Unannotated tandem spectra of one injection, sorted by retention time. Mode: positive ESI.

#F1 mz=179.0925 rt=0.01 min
Mass  Intensity
137.082  9999
179.092  1571
95.061  1459

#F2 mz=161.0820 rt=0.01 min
Mass  Intensity
161.082  9999
120.056  6518
93.045  3618
121.064  1976
119.060  1688
96.045  1380
134.071  1321
95.061  1273
79.030  865
92.050  628
111.056  590
108.056  424
107.061  378

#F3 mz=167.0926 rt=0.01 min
Mass  Intensity
125.082  9999
167.093  1467
149.023  1127

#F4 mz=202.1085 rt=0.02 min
Mass  Intensity
161.082  9999
179.093  4240
202.109  1783

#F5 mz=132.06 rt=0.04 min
Mass  Intensity
91.030  9999
105.045  2239
80.050  1282

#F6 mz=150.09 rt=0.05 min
Mass  Intensity
108.056  9999
122.032  4200
81.045  2590

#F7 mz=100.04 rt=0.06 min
Mass  Intensity
100.040  9999
83.086  5258
85.040  4350

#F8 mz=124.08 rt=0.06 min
Mass  Intensity
83.056  9999
82.053  5727
83.050  1555

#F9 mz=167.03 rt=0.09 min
Mass  Intensity
125.082  9999
149.023  1144

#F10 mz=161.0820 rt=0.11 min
Mass  Intensity
161.082  9999
120.056  6313
93.045  3276
121.064  1647
119.060  1452
134.071  1321
96.045  1282
95.061  1218
79.030  899
92.050  633
111.056  590
108.056  493
107.061  355

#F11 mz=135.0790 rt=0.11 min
Mass  Intensity
94.053  9999
93.045  9892
135.079  9579
84.032  991
95.061  429

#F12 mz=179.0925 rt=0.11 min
Mass  Intensity
137.082  9999
95.061  1669
179.092  1549

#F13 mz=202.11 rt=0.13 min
Mass  Intensity
161.082  9999
114.956  7201
178.960  4470
179.093  2761
132.967  2563
202.109  2079
196.971  577

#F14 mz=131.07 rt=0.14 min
Mass  Intensity
88.005  9999
97.010  6943
125.961  6254
107.951  5454
89.940  3647
115.964  2890
89.907  2439
120.965  1064
90.948  719
116.972  712
87.005  570
113.964  483
106.015  447

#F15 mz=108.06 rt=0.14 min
Mass  Intensity
85.007  9999
94.012  2106
88.005  1721
97.010  1355

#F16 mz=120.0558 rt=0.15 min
Mass  Intensity
78.931  9999
96.941  4968
88.005  3608
97.010  2983
113.964  2724
84.960  1821
115.964  1457
97.015  764
114.952  574
86.007  515

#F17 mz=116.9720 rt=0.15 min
Mass  Intensity
116.972  9999
100.112  8310
113.964  7402
94.012  3471
87.005  2929
75.936  821
98.962  624
84.961  536
92.949  509
85.051  356

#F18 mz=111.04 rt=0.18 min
Mass  Intensity
97.010  9999
88.005  9198
106.015  636

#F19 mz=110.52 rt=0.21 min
Mass  Intensity
87.005  9999
88.005  1594
97.010  1142
96.010  1099
77.999  707

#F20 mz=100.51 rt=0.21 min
Mass  Intensity
89.002  9999
98.008  7870
88.005  526
83.050  402

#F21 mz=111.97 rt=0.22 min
Mass  Intensity
98.008  9999
89.002  9706
88.953  4646
111.968  1286
107.013  939
106.963  856
97.010  807
88.005  564

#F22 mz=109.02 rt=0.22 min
Mass  Intensity
86.007  9999
95.012  1371
77.002  715
88.005  696

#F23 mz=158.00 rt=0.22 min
Mass  Intensity
125.003  9999
106.992  3967
97.008  3015
111.969  1880
129.979  743
78.998  489

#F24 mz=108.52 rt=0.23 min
Mass  Intensity
86.007  9999
97.010  1578
88.005  1523
95.012  1161
85.007  873

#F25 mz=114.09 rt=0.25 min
Mass  Intensity
90.948  9999
114.092  4035
108.959  1500

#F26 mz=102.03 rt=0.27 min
Mass  Intensity
79.018  9999
97.008  6108
88.024  5771
99.006  1388
90.001  1313
78.998  1290
91.001  1081
100.006  874

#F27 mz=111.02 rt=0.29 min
Mass  Intensity
88.005  9999
97.010  7050
87.005  1645
79.018  501
96.010  453
106.015  446

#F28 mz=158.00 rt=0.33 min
Mass  Intensity
125.003  9999
106.992  4184
97.008  2546
111.969  2189
129.979  866
78.998  613
102.092  412

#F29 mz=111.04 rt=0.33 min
Mass  Intensity
88.005  9999
97.010  8954
87.005  1727
106.015  715
79.018  668

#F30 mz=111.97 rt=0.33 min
Mass  Intensity
88.953  9999
98.008  9745
89.002  9374
111.969  3418
106.963  1968
88.005  546

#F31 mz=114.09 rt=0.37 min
Mass  Intensity
90.948  9999
114.091  5190
108.958  1760

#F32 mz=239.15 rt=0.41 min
Mass  Intensity
89.060  9999
133.086  6747
239.146  1085
233.893  806
200.919  595
107.914  518
174.880  504

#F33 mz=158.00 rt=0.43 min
Mass  Intensity
125.003  9999
106.992  4472
97.008  2614
111.968  2214
129.979  877
78.998  542
102.092  525

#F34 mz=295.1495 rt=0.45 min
Mass  Intensity
295.149  9999
259.128  4780
116.071  2546
277.139  2023
211.107  1383
242.102  879
260.113  558
241.118  558
144.066  459
162.076  442
114.055  425
198.112  374
193.097  370
128.070  276
211.073  269
146.081  264
115.086  198
96.045  196

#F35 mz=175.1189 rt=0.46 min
Mass  Intensity
175.119  9999
116.071  4453
158.092  1947
130.097  1747
112.087  493
157.108  430

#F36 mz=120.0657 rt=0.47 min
Mass  Intensity
102.055  9999
120.066  2773
84.045  1496

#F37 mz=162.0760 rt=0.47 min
Mass  Intensity
96.045  9999
144.065  5092
162.076  3667
97.029  2334
103.039  1460
85.029  1307
145.049  970
115.039  825
84.960  802
127.039  759
126.055  735
98.060  623
84.045  568
156.975  457

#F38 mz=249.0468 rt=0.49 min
Mass  Intensity
249.047  9999
189.024  9638
158.996  7079
147.014  6801
239.043  6547
177.007  6176
162.991  5580
143.019  5497
144.981  5449
221.032  4904
161.029  4841
98.976  3833
129.003  2683
207.035  2524
173.012  2099
116.986  1986
189.007  1802
207.017  1482
191.023  1384
203.022  1197
84.960  1116
173.029  1044

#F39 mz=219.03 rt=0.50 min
Mass  Intensity
219.026  9999
129.102  2042
177.008  483
164.916  392

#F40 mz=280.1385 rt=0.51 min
Mass  Intensity
262.128  9999
244.118  3933
216.123  2248
196.097  1716
280.139  1439
234.133  1279
118.086  818
130.086  735
221.018  574

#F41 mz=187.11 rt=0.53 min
Mass  Intensity
116.071  9999
187.107  2014

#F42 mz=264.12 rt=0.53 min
Mass  Intensity
264.119  9999
132.077  6747
246.133  4838
228.123  1817
200.128  1578
218.138  987
90.055  360

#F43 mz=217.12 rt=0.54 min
Mass  Intensity
116.071  9999
217.117  3369
199.107  1028

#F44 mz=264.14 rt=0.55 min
Mass  Intensity
132.077  9999
246.133  7411
228.123  2930
200.128  2577
218.139  1708
90.055  549
264.141  536

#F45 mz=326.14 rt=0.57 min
Mass  Intensity
290.123  9999
326.144  7504
308.134  4270
272.112  1698
146.081  674

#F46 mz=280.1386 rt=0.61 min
Mass  Intensity
262.128  9999
244.118  3398
216.123  2119
196.097  1594
280.138  1387
234.133  1233
118.086  758
130.086  651

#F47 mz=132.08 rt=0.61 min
Mass  Intensity
86.097  9999
90.055  2041
132.077  1557

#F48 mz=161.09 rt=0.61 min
Mass  Intensity
84.960  9999
133.017  2442
90.055  1876
102.971  1396
151.028  1328
161.091  848
133.034  830
115.007  499

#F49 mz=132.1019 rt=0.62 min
Mass  Intensity
86.097  9999
90.055  2558

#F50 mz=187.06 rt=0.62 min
Mass  Intensity
116.071  9999
187.058  5678
139.058  406

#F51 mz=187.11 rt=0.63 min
Mass  Intensity
116.071  9999
187.107  1904
139.058  568
128.986  404

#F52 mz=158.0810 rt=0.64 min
Mass  Intensity
96.081  9999
158.081  3545
112.076  3220
140.070  1734
122.060  707
84.960  539
84.081  538
81.058  402

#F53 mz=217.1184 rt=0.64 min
Mass  Intensity
116.071  9999
217.117  3628
199.107  1095

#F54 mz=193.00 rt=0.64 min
Mass  Intensity
165.007  9999
183.017  5375
193.002  4897
146.996  4672
84.960  4467
100.991  3518
174.991  3032
128.986  2213
129.018  1848
119.002  1604
107.960  1279
102.971  994
157.014  676
139.003  674
179.023  544
151.949  507
161.012  459
169.960  450
164.984  401

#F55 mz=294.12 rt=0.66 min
Mass  Intensity
276.108  9999
276.144  6777
258.098  5795
294.119  5161
248.113  3383
230.102  2820
258.134  2357
230.138  1603
210.112  1138
240.086  1125
212.092  911
248.150  804
132.102  606
194.081  596
138.055  460
95.050  454

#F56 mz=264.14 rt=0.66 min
Mass  Intensity
246.133  9999
228.123  3816
200.128  3195
218.139  2208
132.077  1337

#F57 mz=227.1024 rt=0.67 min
Mass  Intensity
116.071  9999
227.102  6708
84.045  3247
181.097  1828
209.091  1622
110.072  515
156.077  451

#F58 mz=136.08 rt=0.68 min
Mass  Intensity
91.055  9999
119.049  6986
131.019  1525
118.065  411

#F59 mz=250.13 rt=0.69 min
Mass  Intensity
232.118  9999
214.107  4880
186.112  4802
204.123  2619
250.129  1431
168.102  780
134.081  438
84.045  406

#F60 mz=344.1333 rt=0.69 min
Mass  Intensity
326.123  9999
308.112  4194
260.091  1976
280.117  1910
344.133  1329
182.081  1119
165.054  704
194.081  612
136.076  542
298.128  475
148.075  404

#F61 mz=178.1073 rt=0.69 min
Mass  Intensity
116.071  9999
132.102  6249
102.055  5834
178.107  3435
88.076  1011
132.066  830
114.055  628
160.097  576
150.112  572
84.045  446

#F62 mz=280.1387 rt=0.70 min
Mass  Intensity
262.128  9999
244.118  3491
216.123  2121
196.097  1617
280.139  1399
234.133  1202
118.086  774
130.086  619

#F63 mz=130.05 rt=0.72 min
Mass  Intensity
84.045  9999
130.050  2180
84.081  1677

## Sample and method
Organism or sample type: Homo sapiens
MS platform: Q Exactive
Material: feces
Method: Q Exactive
Title: AMG SeedGrant
MassIVE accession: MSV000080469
